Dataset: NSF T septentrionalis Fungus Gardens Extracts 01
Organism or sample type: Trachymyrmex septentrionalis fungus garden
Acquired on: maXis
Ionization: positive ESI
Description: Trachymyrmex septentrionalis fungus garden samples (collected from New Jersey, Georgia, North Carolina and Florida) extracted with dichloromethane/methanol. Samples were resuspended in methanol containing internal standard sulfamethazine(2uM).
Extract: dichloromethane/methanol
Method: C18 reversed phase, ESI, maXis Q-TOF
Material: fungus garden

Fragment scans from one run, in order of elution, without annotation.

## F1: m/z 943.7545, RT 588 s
- mz[943.7578] = 100
- mz[941.7326] = 16
- mz[941.6198] = 4
- mz[940.7249] = 4
- mz[940.6401] = 3
- mz[826.5003] = 3
- mz[773.6141] = 7
- mz[661.5063] = 5
- mz[643.4714] = 3
- mz[603.3735] = 3
- mz[602.4328] = 3
- mz[599.5038] = 3
- mz[587.4261] = 4
- mz[578.5192] = 7
- mz[575.5120] = 3
- mz[549.4785] = 4
- mz[522.4327] = 3
- mz[515.3237] = 3
- mz[478.3988] = 4
- mz[477.2600] = 3
- mz[379.1399] = 3
- mz[370.0443] = 3
- mz[368.2494] = 7
- mz[367.2489] = 5
- mz[337.2765] = 4
- mz[289.0730] = 3
- mz[264.1263] = 3
- mz[194.1212] = 3

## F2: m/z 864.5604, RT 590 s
- mz[864.5529] = 6
- mz[862.6083] = 7
- mz[861.6575] = 5
- mz[861.5999] = 8
- mz[860.5217] = 4
- mz[849.5842] = 5
- mz[780.5734] = 5
- mz[563.4982] = 6
- mz[562.4893] = 51
- mz[561.4859] = 100
- mz[304.0754] = 7
- mz[220.0421] = 6
- mz[219.1692] = 4

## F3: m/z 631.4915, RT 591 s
- mz[629.4770] = 100
- mz[628.5719] = 16
- mz[613.4852] = 20
- mz[612.1339] = 14
- mz[557.4694] = 14
- mz[471.3855] = 13
- mz[439.3507] = 18
- mz[374.3682] = 12
- mz[362.0311] = 12
- mz[359.0215] = 13
- mz[345.3088] = 12
- mz[345.2189] = 16
- mz[339.2834] = 14
- mz[338.2797] = 18
- mz[337.2758] = 42
- mz[327.2721] = 18
- mz[303.2520] = 15
- mz[297.1805] = 13
- mz[275.2287] = 14
- mz[275.1981] = 22
- mz[269.1885] = 14
- mz[265.1973] = 24
- mz[259.1997] = 19
- mz[251.1675] = 13
- mz[251.1243] = 12
- mz[219.1752] = 13
- mz[216.1795] = 12
- mz[178.1343] = 12

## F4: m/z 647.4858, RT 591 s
- mz[647.4826] = 100
- mz[645.5327] = 6
- mz[645.4561] = 5
- mz[645.4057] = 3
- mz[617.5096] = 4
- mz[548.3943] = 3
- mz[509.4110] = 4
- mz[507.3639] = 5
- mz[491.3749] = 3
- mz[447.4074] = 3
- mz[430.2890] = 4
- mz[425.3637] = 2
- mz[419.3077] = 3
- mz[417.2714] = 3
- mz[393.3144] = 2
- mz[391.2492] = 5
- mz[348.1570] = 4
- mz[346.2677] = 4
- mz[335.2641] = 3
- mz[335.2139] = 11
- mz[291.1903] = 2
- mz[277.2191] = 3
- mz[248.2048] = 3
- mz[240.1952] = 3
- mz[232.1163] = 2
- mz[220.1755] = 3
- mz[193.1978] = 3
- mz[184.0793] = 4

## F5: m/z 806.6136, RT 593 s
- mz[806.6216] = 100
- mz[804.6295] = 23
- mz[804.5714] = 29
- mz[789.6177] = 26
- mz[788.6108] = 40
- mz[776.6049] = 25
- mz[775.5949] = 61
- mz[774.5817] = 97
- mz[757.5737] = 22
- mz[756.5702] = 53
- mz[718.5204] = 18
- mz[707.5320] = 19
- mz[706.5268] = 52
- mz[678.4933] = 16
- mz[653.4976] = 25
- mz[652.4799] = 100
- mz[619.4567] = 20
- mz[599.4997] = 21
- mz[598.4803] = 18
- mz[512.3529] = 28
- mz[505.3312] = 24
- mz[498.3844] = 29
- mz[494.3459] = 15
- mz[480.3611] = 20
- mz[437.3383] = 18
- mz[413.2837] = 23
- mz[371.2367] = 16
- mz[184.0821] = 16

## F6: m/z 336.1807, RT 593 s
- mz[336.1823] = 40
- mz[321.2017] = 17
- mz[319.3864] = 6
- mz[317.1165] = 15
- mz[279.2627] = 5
- mz[257.2648] = 12
- mz[256.2622] = 100
- mz[222.0854] = 15
- mz[219.8664] = 12
- mz[216.1241] = 14
- mz[213.1670] = 10
- mz[169.9890] = 46
- mz[168.9956] = 25
- mz[168.0212] = 13
- mz[167.9954] = 86

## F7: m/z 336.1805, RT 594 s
- mz[336.1780] = 34
- mz[297.2925] = 9
- mz[294.2445] = 8
- mz[289.0405] = 15
- mz[287.2683] = 11
- mz[264.1634] = 7
- mz[256.2668] = 100
- mz[239.0297] = 8
- mz[224.1322] = 24
- mz[214.1595] = 13
- mz[198.0589] = 11
- mz[193.0508] = 8
- mz[169.9909] = 19
- mz[168.9944] = 19
- mz[168.0517] = 6
- mz[168.0184] = 12
- mz[167.9944] = 59

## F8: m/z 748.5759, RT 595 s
- mz[748.5792] = 100
- mz[746.5864] = 48
- mz[746.4899] = 6
- mz[746.4470] = 5
- mz[745.5407] = 10
- mz[745.5132] = 10
- mz[734.5891] = 21
- mz[733.5988] = 13
- mz[733.5759] = 11
- mz[732.5762] = 33
- mz[606.5458] = 7
- mz[605.5393] = 13
- mz[604.5382] = 5
- mz[578.5096] = 5
- mz[569.4532] = 6
- mz[536.8171] = 5
- mz[535.4382] = 5
- mz[510.3453] = 5
- mz[498.3719] = 11
- mz[486.3733] = 6
- mz[485.3711] = 5
- mz[484.3624] = 21
- mz[474.3811] = 13
- mz[472.3596] = 8
- mz[467.3654] = 5
- mz[265.2511] = 6
- mz[236.1510] = 6
- mz[218.1033] = 5

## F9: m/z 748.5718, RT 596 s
- mz[748.5722] = 100
- mz[746.5861] = 38
- mz[745.5616] = 10
- mz[734.5936] = 17
- mz[733.5785] = 13
- mz[732.5778] = 34
- mz[636.4485] = 8
- mz[635.4525] = 5
- mz[611.4926] = 6
- mz[605.5416] = 16
- mz[579.5455] = 5
- mz[573.4974] = 6
- mz[563.5043] = 6
- mz[533.5005] = 5
- mz[512.3509] = 6
- mz[498.3813] = 15
- mz[486.3777] = 10
- mz[485.3717] = 8
- mz[484.3621] = 25
- mz[480.3753] = 6
- mz[475.3788] = 9
- mz[474.3837] = 15
- mz[467.4075] = 5
- mz[407.3473] = 5
- mz[268.0433] = 5
- mz[261.2191] = 5
- mz[236.1485] = 5
- mz[201.0738] = 5

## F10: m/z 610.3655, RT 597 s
- mz[551.3372] = 4
- mz[495.2675] = 32
- mz[441.2023] = 4
- mz[440.2069] = 21
- mz[439.2028] = 100
- mz[384.1480] = 10
- mz[383.1400] = 35
- mz[328.0783] = 5
- mz[327.0806] = 8
- mz[276.2665] = 13

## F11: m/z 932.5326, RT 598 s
- mz[930.7368] = 6
- mz[930.6201] = 9
- mz[929.6650] = 8
- mz[929.5892] = 8
- mz[928.7227] = 6
- mz[906.5455] = 13
- mz[905.5442] = 36
- mz[904.5303] = 62
- mz[874.5184] = 11
- mz[873.5007] = 17
- mz[817.4315] = 30
- mz[771.6304] = 6
- mz[632.4887] = 7
- mz[631.4968] = 19
- mz[617.5106] = 33
- mz[603.5472] = 8
- mz[575.5073] = 9
- mz[564.5127] = 7
- mz[563.5042] = 9
- mz[523.4728] = 6
- mz[490.3625] = 6
- mz[475.2460] = 19
- mz[474.2406] = 62
- mz[418.2229] = 22
- mz[417.2160] = 100
- mz[415.2022] = 14
- mz[301.0638] = 6
- mz[293.2033] = 6

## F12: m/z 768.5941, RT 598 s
- mz[766.5850] = 100
- mz[765.5276] = 13
- mz[751.5954] = 27
- mz[750.5914] = 60
- mz[749.5853] = 12
- mz[748.5722] = 24
- mz[747.5979] = 23
- mz[735.5995] = 22
- mz[734.5834] = 41
- mz[680.5034] = 12
- mz[599.4976] = 14
- mz[598.4901] = 14
- mz[597.4792] = 20
- mz[593.3989] = 15
- mz[578.5190] = 26
- mz[577.5213] = 39
- mz[519.3595] = 12
- mz[515.3751] = 12
- mz[513.3568] = 24
- mz[512.3579] = 16
- mz[501.3969] = 15
- mz[495.4005] = 23
- mz[494.3917] = 22
- mz[493.3894] = 68
- mz[475.3817] = 31
- mz[474.3774] = 75
- mz[469.3817] = 14
- mz[467.3759] = 33

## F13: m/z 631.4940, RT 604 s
- mz[631.4870] = 7
- mz[629.4529] = 7
- mz[628.6205] = 7
- mz[628.5535] = 7
- mz[628.4678] = 7
- mz[614.4969] = 13
- mz[613.4763] = 18
- mz[483.2247] = 6
- mz[467.2970] = 7
- mz[359.0274] = 10
- mz[351.2502] = 18
- mz[339.2773] = 6
- mz[338.2810] = 21
- mz[337.2730] = 35
- mz[302.2096] = 7
- mz[285.0222] = 6
- mz[278.2210] = 25
- mz[277.2160] = 100
- mz[275.1770] = 7
- mz[265.2031] = 13
- mz[259.2000] = 6
- mz[250.2258] = 10
- mz[249.2248] = 26
- mz[221.1489] = 6
- mz[183.0995] = 10
- mz[180.1401] = 9
- mz[179.1399] = 10
- mz[175.1137] = 6

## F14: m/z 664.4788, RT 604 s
- mz[664.4792] = 71
- mz[662.4933] = 100
- mz[661.4988] = 12
- mz[591.3682] = 14
- mz[563.4756] = 10
- mz[553.3708] = 13
- mz[553.3377] = 13
- mz[552.3483] = 28
- mz[550.3661] = 17
- mz[523.4827] = 10
- mz[510.3374] = 12
- mz[497.2474] = 14
- mz[440.2327] = 10
- mz[433.3221] = 16
- mz[380.2091] = 10
- mz[353.1707] = 9
- mz[351.3076] = 16
- mz[326.1165] = 9
- mz[324.1404] = 20
- mz[306.1365] = 9
- mz[304.1221] = 9
- mz[299.1725] = 12
- mz[291.1963] = 15
- mz[279.1386] = 9
- mz[278.1292] = 21
- mz[227.2245] = 10
- mz[227.1989] = 35
- mz[195.1113] = 11

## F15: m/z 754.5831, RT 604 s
- mz[752.6073] = 7
- mz[751.5911] = 6
- mz[750.6233] = 6
- mz[736.5900] = 14
- mz[735.5942] = 75
- mz[734.5936] = 100
- mz[724.5706] = 11
- mz[671.5215] = 41
- mz[575.5441] = 5
- mz[558.5158] = 5
- mz[557.5035] = 6
- mz[556.5005] = 5
- mz[538.4974] = 10
- mz[511.4980] = 5
- mz[498.3733] = 16
- mz[496.3590] = 26
- mz[480.3763] = 5
- mz[474.3870] = 19
- mz[473.3710] = 5
- mz[378.3210] = 5
- mz[377.3203] = 11
- mz[376.3184] = 5
- mz[281.2635] = 5
- mz[280.2578] = 18
- mz[276.2693] = 26
- mz[236.1536] = 7
- mz[184.0731] = 58
- mz[178.1319] = 5

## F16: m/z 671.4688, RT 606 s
- mz[669.4641] = 55
- mz[621.4196] = 13
- mz[576.4935] = 25
- mz[575.5026] = 100
- mz[573.4870] = 65
- mz[543.3668] = 37
- mz[517.3814] = 12
- mz[491.3868] = 14
- mz[397.3087] = 14
- mz[393.2456] = 13
- mz[389.2398] = 13
- mz[337.2787] = 27
- mz[337.2478] = 12
- mz[333.2000] = 15
- mz[319.2289] = 21
- mz[317.2538] = 16
- mz[313.2674] = 40
- mz[267.2617] = 13
- mz[263.2433] = 14
- mz[261.2209] = 33
- mz[260.2019] = 12
- mz[255.1601] = 12
- mz[251.1621] = 13
- mz[243.2119] = 22
- mz[241.0603] = 16
- mz[239.2393] = 12
- mz[233.2216] = 12
- mz[199.1683] = 12

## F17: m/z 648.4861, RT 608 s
- mz[646.4244] = 21
- mz[645.5359] = 23
- mz[629.4709] = 23
- mz[560.4028] = 20
- mz[559.4059] = 29
- mz[550.3886] = 30
- mz[537.3779] = 22
- mz[519.3751] = 18
- mz[518.3623] = 28
- mz[434.2897] = 38
- mz[425.1563] = 20
- mz[407.2751] = 19
- mz[406.2226] = 38
- mz[379.2270] = 44
- mz[378.2267] = 94
- mz[360.2191] = 27
- mz[338.2390] = 21
- mz[332.1475] = 24
- mz[323.1650] = 21
- mz[322.1612] = 23
- mz[309.2062] = 23
- mz[308.2122] = 19
- mz[304.1560] = 24
- mz[286.1417] = 100
- mz[245.1147] = 31
- mz[193.1273] = 18
- mz[190.1243] = 44
- mz[177.0921] = 45

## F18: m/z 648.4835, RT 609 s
- mz[646.5874] = 9
- mz[646.5037] = 10
- mz[588.4921] = 9
- mz[519.3726] = 25
- mz[490.3521] = 15
- mz[463.3139] = 10
- mz[462.2837] = 9
- mz[434.2805] = 9
- mz[406.2216] = 37
- mz[379.2318] = 14
- mz[378.2262] = 100
- mz[365.1248] = 7
- mz[360.2250] = 12
- mz[337.2731] = 10
- mz[332.2262] = 13
- mz[322.1658] = 16
- mz[304.1567] = 31
- mz[287.1513] = 9
- mz[286.1435] = 45
- mz[276.1601] = 13
- mz[273.1790] = 10
- mz[263.1232] = 10
- mz[244.1298] = 7
- mz[226.1184] = 10
- mz[207.1357] = 7
- mz[194.1257] = 8
- mz[190.1199] = 12
- mz[177.0918] = 8

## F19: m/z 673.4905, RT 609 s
- mz[673.4958] = 17
- mz[670.9826] = 14
- mz[670.4487] = 15
- mz[585.4093] = 43
- mz[578.5338] = 22
- mz[577.5139] = 30
- mz[576.5109] = 34
- mz[576.3996] = 16
- mz[575.5045] = 100
- mz[573.4832] = 24
- mz[544.4084] = 19
- mz[543.3653] = 23
- mz[465.4846] = 14
- mz[420.2860] = 19
- mz[387.1955] = 24
- mz[337.3214] = 14
- mz[337.2345] = 24
- mz[331.1278] = 14
- mz[314.1887] = 16
- mz[313.2753] = 44
- mz[267.1200] = 29
- mz[263.2345] = 19
- mz[261.2177] = 38
- mz[244.2150] = 23
- mz[243.2110] = 13
- mz[239.2359] = 28
- mz[237.1491] = 13
- mz[173.1274] = 19

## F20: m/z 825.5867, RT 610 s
- mz[825.5889] = 100
- mz[823.6138] = 10
- mz[823.5759] = 11
- mz[822.5875] = 6
- mz[822.5410] = 6
- mz[821.5715] = 8
- mz[821.5188] = 6
- mz[808.5721] = 11
- mz[792.5893] = 12
- mz[751.5748] = 6
- mz[737.5994] = 7
- mz[671.5223] = 6
- mz[657.5040] = 6
- mz[656.5148] = 8
- mz[642.4925] = 6
- mz[637.4674] = 9
- mz[610.4686] = 7
- mz[600.5031] = 11
- mz[599.5016] = 13
- mz[529.3602] = 6
- mz[508.3600] = 5
- mz[502.4080] = 12
- mz[467.3749] = 7
- mz[329.2198] = 6
- mz[308.1596] = 5
- mz[265.0986] = 9
- mz[217.1070] = 9
- mz[184.0670] = 6

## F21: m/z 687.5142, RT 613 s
- mz[687.5167] = 100
- mz[685.6409] = 3
- mz[685.5082] = 4
- mz[685.4343] = 10
- mz[684.5119] = 3
- mz[632.4919] = 4
- mz[631.4896] = 6
- mz[591.5457] = 3
- mz[589.4801] = 5
- mz[575.5143] = 9
- mz[482.3894] = 2
- mz[427.9184] = 2
- mz[408.2794] = 3
- mz[407.2785] = 4
- mz[398.2363] = 2
- mz[371.1049] = 2
- mz[351.2523] = 11
- mz[313.2686] = 2
- mz[277.2173] = 3
- mz[264.2446] = 2
- mz[259.2032] = 5
- mz[249.1207] = 2
- mz[237.0911] = 2
- mz[233.1508] = 2
- mz[230.1482] = 2
- mz[229.1388] = 2
- mz[211.1478] = 2
- mz[179.1432] = 3

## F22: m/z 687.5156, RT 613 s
- mz[687.5181] = 100
- mz[685.4959] = 6
- mz[685.4415] = 11
- mz[632.5008] = 4
- mz[631.4877] = 13
- mz[589.4764] = 8
- mz[576.4990] = 6
- mz[575.5025] = 27
- mz[505.3392] = 3
- mz[492.4195] = 3
- mz[480.3752] = 3
- mz[479.4666] = 3
- mz[479.3672] = 3
- mz[478.3599] = 3
- mz[411.3366] = 4
- mz[408.2688] = 3
- mz[407.2702] = 5
- mz[393.1902] = 3
- mz[377.3202] = 3
- mz[352.2566] = 4
- mz[351.2519] = 18
- mz[339.2894] = 3
- mz[319.2227] = 3
- mz[279.1699] = 3
- mz[277.2115] = 5
- mz[277.1086] = 5
- mz[238.1172] = 3
- mz[209.1905] = 3

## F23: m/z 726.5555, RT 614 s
- mz[724.6039] = 97
- mz[723.6042] = 62
- mz[723.5322] = 39
- mz[709.5806] = 67
- mz[708.5781] = 95
- mz[666.5251] = 54
- mz[616.3749] = 37
- mz[605.5571] = 33
- mz[554.4053] = 51
- mz[474.3759] = 43
- mz[471.3521] = 37
- mz[452.3331] = 44
- mz[446.3482] = 41
- mz[442.2786] = 70
- mz[390.1877] = 36
- mz[377.3186] = 36
- mz[354.2278] = 48
- mz[340.2094] = 64
- mz[337.2739] = 48
- mz[336.1403] = 100
- mz[334.1222] = 41
- mz[322.1973] = 70
- mz[316.1211] = 48
- mz[290.1381] = 72
- mz[246.1477] = 58
- mz[228.0802] = 58
- mz[211.0735] = 45
- mz[211.0601] = 42

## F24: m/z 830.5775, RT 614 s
- mz[830.5744] = 100
- mz[828.6503] = 5
- mz[828.5598] = 16
- mz[828.4193] = 5
- mz[827.9766] = 4
- mz[827.6397] = 6
- mz[827.5580] = 3
- mz[827.4282] = 3
- mz[826.6287] = 8
- mz[811.5557] = 3
- mz[779.5839] = 3
- mz[771.5430] = 5
- mz[770.5509] = 16
- mz[767.5533] = 3
- mz[766.5527] = 5
- mz[719.4639] = 5
- mz[718.4423] = 5
- mz[705.4864] = 3
- mz[628.4925] = 4
- mz[579.3554] = 3
- mz[573.5065] = 3
- mz[533.3464] = 4
- mz[520.3756] = 3
- mz[503.4089] = 5
- mz[493.3900] = 3
- mz[383.2425] = 5
- mz[335.1605] = 5
- mz[334.1640] = 11

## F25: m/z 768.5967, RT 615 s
- mz[766.5756] = 25
- mz[752.5949] = 19
- mz[751.5886] = 36
- mz[750.5878] = 100
- mz[736.5950] = 10
- mz[735.5964] = 37
- mz[734.5919] = 89
- mz[732.5809] = 15
- mz[681.5208] = 8
- mz[680.5104] = 7
- mz[671.5046] = 12
- mz[640.4791] = 13
- mz[639.5015] = 8
- mz[628.4785] = 10
- mz[584.4459] = 7
- mz[577.5159] = 10
- mz[513.3620] = 13
- mz[512.3516] = 29
- mz[495.3495] = 10
- mz[494.3474] = 7
- mz[476.3853] = 7
- mz[475.3805] = 33
- mz[474.3794] = 85
- mz[467.3800] = 9
- mz[457.3711] = 7
- mz[456.3661] = 18
- mz[290.2806] = 7
- mz[236.1478] = 20

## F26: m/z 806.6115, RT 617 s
- mz[806.6015] = 78
- mz[804.6144] = 38
- mz[803.5655] = 33
- mz[789.6052] = 37
- mz[788.5973] = 43
- mz[777.6044] = 47
- mz[776.6015] = 86
- mz[775.5854] = 69
- mz[774.5823] = 100
- mz[757.5742] = 36
- mz[756.5828] = 40
- mz[747.4815] = 40
- mz[744.4764] = 22
- mz[706.5214] = 40
- mz[653.4796] = 44
- mz[652.4781] = 67
- mz[620.4825] = 31
- mz[619.4742] = 33
- mz[599.5094] = 30
- mz[519.3360] = 24
- mz[512.3665] = 33
- mz[498.3783] = 41
- mz[494.3837] = 22
- mz[487.3254] = 22
- mz[439.3457] = 21
- mz[437.3348] = 29
- mz[390.2467] = 24
- mz[184.0743] = 38

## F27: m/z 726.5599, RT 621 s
- mz[724.5941] = 46
- mz[724.3921] = 40
- mz[667.5332] = 70
- mz[666.5327] = 81
- mz[624.3640] = 19
- mz[600.5084] = 20
- mz[599.5014] = 29
- mz[597.4883] = 23
- mz[555.4106] = 24
- mz[510.4031] = 20
- mz[480.3275] = 48
- mz[468.3306] = 25
- mz[446.3454] = 34
- mz[425.2753] = 30
- mz[424.2658] = 100
- mz[400.2272] = 35
- mz[391.2827] = 18
- mz[382.2226] = 36
- mz[368.2120] = 24
- mz[350.1961] = 36
- mz[312.1466] = 28
- mz[294.1368] = 31
- mz[266.1419] = 19
- mz[251.1435] = 21
- mz[250.1482] = 74
- mz[237.1511] = 19
- mz[210.0743] = 29
- mz[208.1342] = 46

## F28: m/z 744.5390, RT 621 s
- mz[744.5369] = 100
- mz[742.5291] = 11
- mz[688.5059] = 2
- mz[687.5286] = 2
- mz[685.5201] = 5
- mz[684.5121] = 14
- mz[666.5264] = 3
- mz[633.4168] = 3
- mz[632.4141] = 5
- mz[605.5444] = 3
- mz[603.5353] = 3
- mz[601.5093] = 15
- mz[600.5071] = 31
- mz[599.5037] = 18
- mz[572.3916] = 8
- mz[498.3831] = 2
- mz[484.3619] = 5
- mz[339.2821] = 2
- mz[338.2777] = 4
- mz[337.2702] = 2
- mz[309.1534] = 4
- mz[308.1481] = 8
- mz[306.2758] = 4
- mz[269.1068] = 2
- mz[263.2294] = 2
- mz[262.1401] = 3
- mz[244.1320] = 2
- mz[216.1376] = 2

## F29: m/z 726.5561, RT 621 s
- mz[724.5774] = 37
- mz[724.3958] = 12
- mz[723.5912] = 23
- mz[722.5906] = 7
- mz[709.5652] = 11
- mz[708.5786] = 25
- mz[666.5261] = 30
- mz[640.4930] = 7
- mz[554.4045] = 15
- mz[536.4094] = 9
- mz[480.3491] = 10
- mz[474.3736] = 9
- mz[442.2733] = 8
- mz[425.2773] = 9
- mz[424.2639] = 14
- mz[382.2205] = 20
- mz[350.2158] = 7
- mz[350.1878] = 8
- mz[330.1859] = 9
- mz[308.1452] = 11
- mz[294.1306] = 50
- mz[293.1798] = 7
- mz[277.2162] = 7
- mz[269.1584] = 7
- mz[251.1467] = 12
- mz[250.1429] = 100
- mz[210.0798] = 15
- mz[208.1335] = 13

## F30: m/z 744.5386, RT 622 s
- mz[744.5370] = 100
- mz[742.5268] = 8
- mz[686.5202] = 3
- mz[685.5175] = 7
- mz[684.5190] = 11
- mz[645.5122] = 1
- mz[636.3831] = 1
- mz[633.4140] = 2
- mz[632.4054] = 5
- mz[630.3974] = 1
- mz[603.5383] = 2
- mz[601.5112] = 11
- mz[600.5058] = 30
- mz[599.5034] = 17
- mz[572.3925] = 5
- mz[520.2926] = 2
- mz[498.3800] = 3
- mz[484.3609] = 3
- mz[474.3752] = 2
- mz[337.3013] = 2
- mz[309.1525] = 2
- mz[308.1498] = 10
- mz[307.2866] = 2
- mz[269.1033] = 2
- mz[265.2440] = 1
- mz[264.2337] = 1
- mz[263.2372] = 2
- mz[244.1269] = 2
